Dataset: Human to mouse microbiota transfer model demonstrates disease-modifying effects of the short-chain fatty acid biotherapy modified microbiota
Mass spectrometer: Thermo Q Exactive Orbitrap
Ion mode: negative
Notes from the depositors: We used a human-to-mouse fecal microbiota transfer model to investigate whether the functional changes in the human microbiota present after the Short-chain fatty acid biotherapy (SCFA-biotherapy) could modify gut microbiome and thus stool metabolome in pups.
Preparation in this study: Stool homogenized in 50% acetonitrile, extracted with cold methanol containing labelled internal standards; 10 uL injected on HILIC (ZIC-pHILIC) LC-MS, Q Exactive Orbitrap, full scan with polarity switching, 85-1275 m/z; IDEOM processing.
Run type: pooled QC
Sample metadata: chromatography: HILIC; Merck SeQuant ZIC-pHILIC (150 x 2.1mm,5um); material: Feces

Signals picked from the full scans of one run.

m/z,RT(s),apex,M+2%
90.9711,11,1.5e5,-
90.9711,26,1.7e5,-
132.0564,30,1.3e5,-
107.0360,55,2.6e5,-
132.0565,55,1.8e5,-
91.0300,55,1.1e5,-
136.0514,55,1.0e5,-
111.0561,55,1.0e5,-
92.0252,55,9.6e4,-
124.0514,55,8.6e4,-
110.0357,55,7.9e4,-
130.0408,55,7.4e4,-
121.0515,55,7.1e4,-
186.0778,55,6.9e4,-
133.0516,55,6.9e4,-
147.0669,55,5.8e4,-
162.0670,55,5.2e4,-
95.0249,55,4.4e4,-
90.9711,76,1.6e5,-
458.8279,89,4.5e4,-
109.0405,98,2.2e5,-
107.0360,98,2.0e5,-
132.0565,98,1.3e5,-
163.0618,98,1.0e5,-
136.0514,98,9.1e4,-
92.0252,98,8.5e4,-
150.0671,98,6.9e4,-
120.0565,98,6.3e4,-
138.0671,98,6.2e4,-
186.0778,98,6.2e4,-
148.0514,98,5.8e4,-
133.0515,98,5.2e4,-
130.0408,98,4.5e4,-
145.0514,99,1.1e5,-
90.9711,100,1.5e5,-
90.9711,118,1.7e5,-
107.0360,126,2.0e5,-
90.9711,128,1.6e5,-
90.9711,150,1.6e5,-
120.0565,150,6.3e4,-
